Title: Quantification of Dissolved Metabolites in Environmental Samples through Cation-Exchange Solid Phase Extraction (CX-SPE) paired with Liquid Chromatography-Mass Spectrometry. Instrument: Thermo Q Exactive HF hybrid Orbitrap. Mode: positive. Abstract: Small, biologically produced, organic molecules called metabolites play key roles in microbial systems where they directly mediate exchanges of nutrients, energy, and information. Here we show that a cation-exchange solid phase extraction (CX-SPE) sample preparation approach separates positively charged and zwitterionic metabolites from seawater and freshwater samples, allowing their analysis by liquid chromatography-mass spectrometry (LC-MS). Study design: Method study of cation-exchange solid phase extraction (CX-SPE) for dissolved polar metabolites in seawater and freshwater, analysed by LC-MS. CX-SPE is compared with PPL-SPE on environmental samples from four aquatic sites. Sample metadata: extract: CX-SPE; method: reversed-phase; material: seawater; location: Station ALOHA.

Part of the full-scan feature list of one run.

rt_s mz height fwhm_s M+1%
72 151.953 3.5e5 3 -
72 111.969 1.9e5 200 -
72 316.053 1.0e5 17 -
72 165.112 3.0e5 3 -
72 99.513 1.8e5 165 -
72 210.170 1.7e5 3 -
72 130.967 1.4e5 114 -
72 115.964 1.4e5 180 -
72 184.986 1.2e5 20 -
72 255.944 1.2e5 15 -
72 187.094 1.7e5 3 -
72 201.074 9.3e4 3 -
72 182.139 8.4e4 2 -
73 97.029 3.5e5 3 -
73 140.071 1.7e5 3 -
73 338.996 9.4e4 4 -
73 117.091 2.4e5 3 -
73 152.128 1.9e5 3 -
74 166.123 8.3e4 8 -
74 129.979 1.3e5 19 -
74 186.185 8.9e4 90 -
74 307.129 8.6e4 4 -
74 247.136 1.8e5 4 -
74 161.038 1.3e5 2 -
74 228.032 1.1e5 3 -
74 199.115 1.1e5 4 -
74 152.035 9.1e4 4 -
74 99.014 8.3e4 3 -
75 391.075 9.5e4 3 -
75 148.039 2.9e5 4 -
75 210.149 2.3e5 5 -
75 350.048 2.1e5 3 -
75 211.108 1.8e5 5 -
75 183.113 1.8e5 3 -
75 296.186 1.0e5 7 -
75 188.032 1.5e5 4 -
76 166.050 4.1e5 4 -
76 236.128 1.7e5 14 -
76 149.940 1.3e5 17 -
76 110.522 1.2e5 9 -
76 200.140 8.9e4 2 -
76 141.091 8.6e4 13 -
76 124.076 5.3e5 5 -
76 129.052 1.4e5 14 -
76 114.972 1.2e5 106 -
77 214.126 1.4e5 3 -
77 243.170 1.1e5 6 -
77 220.133 9.1e4 3 -
77 261.144 9.0e4 10 -
77 197.100 5.2e5 3 12
77 127.087 9.9e4 4 -
77 221.070 1.6e5 3 -
77 110.522 9.4e4 1 -
78 158.118 4.8e5 4 -
78 139.050 3.9e5 3 -
78 203.059 3.4e5 3 -
78 244.086 2.4e5 3 -
78 137.058 1.2e5 3 -
78 140.034 2.9e5 3 -
78 107.086 1.8e5 4 -
78 282.170 1.7e5 6 -
78 129.062 1.0e5 3 -
78 250.144 5.1e5 2 17
78 304.007 4.2e5 3 12
78 183.099 3.4e5 3 -
78 345.033 2.5e5 3 -
78 142.080 1.2e5 2 -
78 319.979 1.2e5 3 -
78 125.096 3.9e5 3 -
78 106.066 3.2e5 3 -
78 135.044 2.5e5 4 -
78 322.017 1.7e5 3 -
78 206.175 9.1e4 3 -
78 156.041 8.4e4 5 -
79 99.045 2.6e5 5 -
79 222.505 1.0e5 24 -
79 264.160 3.8e5 4 18
79 277.105 1.4e5 3 -
79 133.086 9.9e4 3 -
79 163.075 9.3e4 5 -
79 139.052 1.2e5 2 -
79 201.110 9.4e4 2 -
80 138.091 2.2e5 9 -
80 209.139 1.2e5 3 -
80 231.120 8.8e4 2 -
80 147.055 1.2e5 3 -
80 208.028 9.6e4 2 -
80 99.014 8.9e4 5 -
80 282.134 2.1e5 4 -
80 275.110 2.0e5 3 -
80 303.142 1.1e5 4 -
80 223.108 9.5e4 6 -
80 311.124 8.8e4 6 -
81 270.155 3.2e5 3 -
81 253.128 3.0e5 3 -
81 127.076 1.8e5 6 -
81 170.081 1.6e5 4 -
81 292.154 1.1e5 4 -
81 298.186 3.7e5 3 15
81 316.197 3.4e5 4 15
81 258.080 1.6e5 3 -
81 279.995 2.2e5 3 -
81 378.021 1.8e5 3 -
81 266.175 1.3e5 6 -
81 142.080 1.2e5 14 -
81 173.129 1.1e5 4 -
81 394.989 1.0e5 5 -
81 109.065 9.8e4 15 -
81 160.076 9.7e4 3 -
81 280.155 9.4e4 29 -
81 312.970 9.1e4 3 -
81 207.979 9.0e4 3 -
81 326.218 8.4e4 5 -
82 267.134 5.4e5 3 14
82 316.017 4.6e5 4 13
82 367.028 4.0e5 4 -
82 218.048 3.7e5 3 -
82 480.010 2.9e5 2 18
82 305.044 2.8e5 4 -
82 326.001 2.6e5 4 -
82 513.009 2.3e5 3 -
82 239.103 2.1e5 3 -
82 150.085 2.1e5 4 -
82 344.011 1.6e5 4 -
82 204.066 1.5e5 3 -
82 304.023 1.5e5 4 -
82 353.997 1.5e5 4 -
82 673.051 1.3e5 3 -
82 323.055 1.2e5 3 -
82 538.063 1.2e5 3 -
82 223.004 1.2e5 3 -
82 300.509 1.1e5 3 -
82 474.021 1.1e5 3 -
82 344.228 1.0e5 5 -
82 280.191 9.9e4 5 -
82 481.059 9.5e4 2 -
82 250.180 9.1e4 4 -
82 325.015 8.9e4 3 -
82 142.098 8.6e4 3 -
82 334.999 8.5e4 2 -
82 423.018 8.5e4 3 -
82 381.992 8.2e4 3 -
82 673.582 8.2e4 2 -
82 312.012 3.3e5 4 -
82 435.090 2.1e5 3 -
82 452.116 2.0e5 2 -
82 327.039 1.9e5 4 -
82 235.075 1.9e5 3 -
82 330.022 1.4e5 4 -
82 340.965 1.3e5 3 -
82 252.144 1.3e5 4 -
82 493.078 1.2e5 4 -
82 671.104 1.1e5 2 55
82 346.071 1.1e5 4 -
82 252.087 8.4e4 7 -
82 466.021 8.4e4 3 -
82 224.092 8.3e4 15 -
82 310.165 8.1e4 8 -
82 116.017 4.8e5 3 -
82 244.986 2.8e5 4 -
82 183.102 2.8e5 3 -
82 247.136 1.9e5 4 -
82 225.160 1.7e5 3 -
82 440.045 1.1e5 3 -
82 501.992 1.1e5 3 -
83 166.086 5.4e5 3 12
83 125.071 2.6e5 5 -
83 200.139 1.0e5 3 -
83 157.086 1.0e5 3 -
83 332.999 2.1e5 5 -
83 110.522 1.4e5 7 -
83 99.081 1.1e5 11 -
83 199.115 1.0e5 3 -
83 184.170 3.0e5 5 -
83 97.040 2.2e5 3 -
83 208.133 2.1e5 14 -
83 211.115 1.0e5 2 -
83 307.129 8.2e4 4 -
84 113.060 3.9e5 5 -
84 156.102 2.4e5 13 -
84 143.070 1.3e5 8 -
84 101.060 1.8e5 5 -
84 178.050 1.3e5 4 -
84 214.143 1.2e5 5 -
84 265.118 1.2e5 7 -
85 137.060 1.4e5 4 -
85 193.964 1.2e5 3 -
85 191.965 1.0e5 3 -
85 121.101 9.3e4 4 -
85 157.043 3.4e5 2 -
85 156.113 2.1e5 3 -
85 129.055 1.2e5 7 -
85 226.039 1.1e5 3 -
85 134.036 1.1e5 3 -
85 173.081 1.0e5 3 -
85 182.154 1.8e5 13 -
85 127.039 1.5e5 3 -
85 196.060 1.2e5 4 -
85 327.032 1.0e5 3 -
86 110.522 1.3e5 5 -
86 249.124 1.1e5 4 -
86 239.176 2.5e5 2 -
86 155.045 1.4e5 4 -
86 350.012 1.9e5 3 -
86 391.039 1.5e5 3 -
86 99.014 9.7e4 5 -
87 352.028 1.3e5 3 -
87 160.133 1.2e5 3 -
87 194.081 1.2e5 3 -
87 157.086 9.7e4 3 -
87 136.051 9.7e4 3 -
87 236.165 2.4e5 5 14
88 142.086 2.7e5 4 -
88 330.212 8.1e4 2 -
88 139.087 2.4e5 3 -
88 141.055 9.6e4 5 -
88 130.065 1.7e5 4 -
88 252.196 1.0e5 3 -
89 125.060 1.8e5 5 -
89 264.160 1.7e5 3 -
89 183.149 9.9e4 3 -
89 155.053 3.7e5 5 -
89 198.149 1.6e5 5 -
89 218.984 9.0e4 64 -
90 175.971 1.2e5 2 -
90 177.969 1.1e5 2 -
90 154.032 9.9e4 3 -
90 127.050 8.5e4 5 -
90 172.133 2.9e5 3 -
90 219.105 1.1e5 3 -
91 152.071 2.2e5 3 -
91 128.107 1.9e5 13 -
91 192.102 1.3e5 5 -
91 169.050 1.1e5 3 -
91 231.120 1.0e5 2 -
91 209.139 1.2e5 3 -
91 254.196 8.9e4 2 -
92 218.975 2.0e5 88 -
92 223.108 9.6e4 5 -
92 138.091 3.7e5 4 -
92 158.118 2.5e5 7 -
92 197.100 1.8e5 3 -
92 148.039 1.7e5 3 -
92 176.034 1.4e5 3 -
92 179.128 1.3e5 3 -
92 154.050 1.1e5 14 -
92 168.138 1.7e5 6 -
92 110.522 1.3e5 2 -
93 141.066 9.9e4 3 -
94 216.159 1.7e5 5 -
94 186.149 1.4e5 4 -
94 110.522 1.2e5 1 -
94 183.149 1.2e5 3 -
94 200.165 1.1e5 6 -
94 117.091 1.1e5 4 -
95 141.091 2.5e5 4 -
95 131.107 1.7e5 3 -
95 166.144 1.1e5 3 -
95 113.096 2.1e5 3 -
95 173.129 9.5e4 3 -
95 230.139 1.0e5 3 -
96 172.133 2.0e5 3 -
96 174.954 1.2e5 274 -
96 167.107 2.3e5 14 -
96 110.522 1.5e5 2 -
96 185.038 1.9e5 3 -
96 185.117 8.6e4 12 -
97 248.186 1.8e5 10 -
97 253.968 1.5e5 3 -
97 225.110 1.3e5 10 -
97 298.042 8.7e4 131 -
97 292.155 1.7e5 4 -
97 99.014 1.1e5 11 -
97 171.065 9.2e4 7 -
97 127.076 1.5e5 4 -
97 167.045 9.4e4 4 -
97 185.117 8.5e4 3 -
97 132.004 1.3e5 150 -
97 96.081 1.0e5 4 -
98 110.060 2.9e5 12 -
98 227.175 1.1e5 3 -
98 201.095 1.1e5 3 -
98 110.522 1.0e5 3 -
98 136.073 3.0e5 4 -
98 159.149 1.8e5 4 -
98 161.065 1.5e5 3 -
98 321.131 1.3e5 4 -
98 113.006 9.2e4 3 -
99 288.160 1.5e5 4 -
99 222.149 2.3e5 4 -
99 218.139 1.5e5 4 -
99 236.092 9.6e4 4 -
99 268.118 9.3e4 3 -
100 229.126 2.7e5 5 13
100 110.522 1.5e5 2 -
100 238.180 9.6e4 8 -
100 172.956 3.4e5 357 -
100 351.032 3.4e5 4 13
100 392.059 2.6e5 4 16
100 360.223 1.4e5 5 -
100 367.005 1.2e5 4 -
100 99.014 8.9e4 2 -
101 314.181 3.9e5 3 13
101 342.212 1.5e5 3 -
101 182.118 1.2e5 5 -
101 319.137 8.8e4 3 -
101 115.076 2.9e5 8 -
101 297.155 1.3e5 3 -
101 369.043 1.1e5 4 -
101 265.069 9.8e4 2 -
101 180.066 8.6e4 4 -
101 286.051 5.3e5 3 14
102 111.044 2.7e5 4 -
102 213.110 1.3e5 4 -
102 236.186 1.2e5 4 -
102 191.128 8.7e4 4 -
102 294.207 2.4e5 5 20
102 110.522 1.2e5 2 -
102 139.075 1.4e5 5 -
102 296.222 1.3e5 3 -
102 178.123 1.1e5 4 -
103 243.170 9.4e4 4 -
103 190.144 1.1e5 4 -
103 176.014 2.5e5 288 -
103 245.136 8.6e4 5 -
104 274.122 1.8e5 115 -
104 111.056 1.1e5 5 -
104 99.014 8.5e4 3 -
105 114.074 9.2e4 5 -
105 160.133 8.2e4 3 -
105 280.191 8.4e4 6 -
106 125.060 3.7e5 3 -
106 238.201 3.5e5 6 -
106 210.170 1.0e5 6 -
106 193.144 3.3e5 6 12
106 143.070 1.2e5 4 -
106 166.086 1.8e5 8 -
106 223.957 1.7e5 2 -
107 208.133 2.6e5 5 14
107 110.522 1.4e5 7 -
107 99.014 9.6e4 4 -
107 155.082 9.1e4 3 -
107 165.018 8.6e4 4 -
107 113.060 3.0e5 8 -
107 100.510 8.7e4 21 -
108 197.129 1.7e5 3 -
108 127.076 1.4e5 9 -
108 211.957 8.5e4 3 -
109 130.159 2.1e5 4 -
109 229.126 1.2e5 6 -
109 177.066 8.3e4 3 -
109 117.103 2.5e5 5 -
109 127.076 1.3e5 5 -
110 121.029 1.4e5 3 -
110 150.055 8.9e4 4 -
110 129.091 4.4e5 4 9
110 111.081 3.2e5 4 -
111 97.065 2.2e5 6 -
111 248.128 1.4e5 5 -
111 213.924 1.0e5 8 -
112 149.117 1.1e5 4 -
112 224.128 1.7e5 5 -
112 112.076 5.8e5 4 6
112 163.039 1.4e5 5 -
113 183.102 2.3e5 4 -
113 110.522 1.3e5 5 -
113 140.071 1.0e5 4 -
113 168.066 1.0e5 16 -
113 268.191 8.4e4 5 -
114 130.008 4.5e5 300 -
114 153.102 8.5e4 3 -
114 127.075 1.2e5 2 -
114 369.043 9.7e4 4 -
114 116.107 2.3e5 6 -
115 351.032 2.1e5 4 -
115 392.059 1.3e5 4 -
115 99.014 9.1e4 11 -
115 172.133 2.7e5 4 11
115 155.070 1.0e5 22 -
115 206.154 8.3e4 13 -
116 210.113 2.3e5 6 14
116 154.050 1.3e5 19 -
116 171.102 9.6e4 7 -
116 157.086 1.1e5 8 -
116 160.030 1.1e5 3 -
116 165.091 8.4e4 10 -
117 246.170 1.4e5 4 -
117 270.191 8.6e4 4 -
117 110.522 1.3e5 3 -
117 148.522 1.2e5 5 -
117 131.118 1.2e5 4 -
118 201.124 2.6e5 3 -
118 173.129 1.6e5 3 -
118 142.123 1.4e5 6 -
118 284.171 1.1e5 3 -
118 224.165 9.6e4 10 -
119 127.076 1.4e5 7 -
119 211.133 1.4e5 5 -
119 171.065 1.2e5 4 -
119 203.139 1.4e5 3 -
